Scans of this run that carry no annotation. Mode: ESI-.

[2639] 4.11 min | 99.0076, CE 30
(71.013, 100), (99.008, 18)

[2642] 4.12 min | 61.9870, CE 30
(61.987, 100)

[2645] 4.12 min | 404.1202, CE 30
(61.987, 100)

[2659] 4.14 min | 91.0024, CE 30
(69.507, 100)

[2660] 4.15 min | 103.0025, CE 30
(59.013, 100), (103.003, 6)

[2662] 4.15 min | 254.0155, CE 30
(61.987, 100)

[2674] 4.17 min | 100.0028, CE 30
(72.992, 100), (72.016, 3)

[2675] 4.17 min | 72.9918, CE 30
(72.992, 100), (59.179, 2), (66.618, 1)
(57.476, 1)

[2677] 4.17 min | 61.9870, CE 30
(61.987, 100)

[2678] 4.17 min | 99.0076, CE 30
(71.013, 100), (99.008, 13), (53.002, 4)

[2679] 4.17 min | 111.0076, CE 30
(83.013, 100), (55.018, 25), (111.008, 19)

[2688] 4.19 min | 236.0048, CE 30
(61.987, 100), (142.998, 10)

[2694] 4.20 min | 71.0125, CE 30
(71.013, 100), (53.002, 11), (68.997, 4)

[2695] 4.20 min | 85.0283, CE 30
(55.018, 100), (57.033, 70), (85.028, 42)
(52.900, 6)

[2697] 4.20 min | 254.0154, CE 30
(61.987, 100)

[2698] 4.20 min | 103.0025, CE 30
(59.013, 100), (103.002, 6)

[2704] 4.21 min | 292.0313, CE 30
(72.992, 100), (100.003, 72)

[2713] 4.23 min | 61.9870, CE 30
(61.987, 100)

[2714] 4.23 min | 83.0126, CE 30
(83.013, 100), (55.018, 86), (71.013, 4)

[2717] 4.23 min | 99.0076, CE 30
(71.013, 100), (99.008, 9), (53.002, 4)

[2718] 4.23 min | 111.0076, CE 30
(83.013, 100), (55.018, 32), (111.008, 17)

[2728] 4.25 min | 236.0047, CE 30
(61.987, 100), (142.998, 10)

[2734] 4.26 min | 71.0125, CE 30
(71.013, 100), (53.002, 11), (68.997, 4)

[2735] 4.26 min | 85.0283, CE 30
(55.018, 100), (57.033, 57), (85.028, 42)
(70.637, 6), (57.778, 6)

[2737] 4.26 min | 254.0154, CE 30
(61.987, 100)

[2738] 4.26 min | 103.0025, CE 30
(59.013, 100), (103.003, 7)

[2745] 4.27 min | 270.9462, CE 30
(78.918, 100)

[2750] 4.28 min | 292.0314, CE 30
(72.992, 100), (100.003, 56)

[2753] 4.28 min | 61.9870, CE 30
(61.987, 100)

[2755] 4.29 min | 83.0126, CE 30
(83.013, 100), (55.018, 79), (71.013, 4)

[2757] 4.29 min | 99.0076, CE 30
(71.013, 100), (99.008, 10), (53.002, 3)

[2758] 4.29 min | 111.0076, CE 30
(83.013, 100), (55.018, 32), (111.008, 21)

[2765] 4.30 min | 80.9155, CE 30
(80.916, 100)

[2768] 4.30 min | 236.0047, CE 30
(61.987, 100), (142.998, 11)

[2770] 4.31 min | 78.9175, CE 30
(78.918, 100)

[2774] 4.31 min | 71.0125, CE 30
(71.013, 100), (53.002, 10), (68.997, 4)

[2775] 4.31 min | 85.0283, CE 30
(55.018, 100), (57.033, 50), (85.028, 25)
(63.662, 7), (51.253, 7), (73.697, 7)
(65.101, 7), (60.243, 6)

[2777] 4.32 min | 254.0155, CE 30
(61.987, 100)

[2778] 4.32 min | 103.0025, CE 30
(59.013, 100), (103.003, 7)

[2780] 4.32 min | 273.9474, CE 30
(80.916, 100), (273.948, 3)

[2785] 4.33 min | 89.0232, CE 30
(89.023, 100), (59.013, 12), (71.013, 9)
(60.992, 3)

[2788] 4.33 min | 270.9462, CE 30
(78.918, 100)

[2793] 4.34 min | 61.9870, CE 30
(61.987, 100)

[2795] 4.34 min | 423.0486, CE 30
(80.916, 100), (78.918, 4)

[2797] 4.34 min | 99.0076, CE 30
(71.013, 100), (99.007, 9)

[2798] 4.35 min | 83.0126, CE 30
(83.013, 100), (55.018, 84), (71.012, 4)

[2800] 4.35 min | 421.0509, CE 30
(78.918, 100)

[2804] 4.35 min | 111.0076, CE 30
(83.013, 100), (55.018, 29), (111.008, 16)

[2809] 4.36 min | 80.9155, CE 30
(80.916, 100)

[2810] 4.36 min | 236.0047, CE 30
(61.987, 100), (142.998, 10)

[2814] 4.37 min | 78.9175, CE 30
(78.918, 100)

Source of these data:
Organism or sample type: Arabidopsis thaliana
MS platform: Thermo Q Exactive HF hybrid Orbitrap
Run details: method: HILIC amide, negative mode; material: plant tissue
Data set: Arabidopsis Nit1 knockout metabolomics
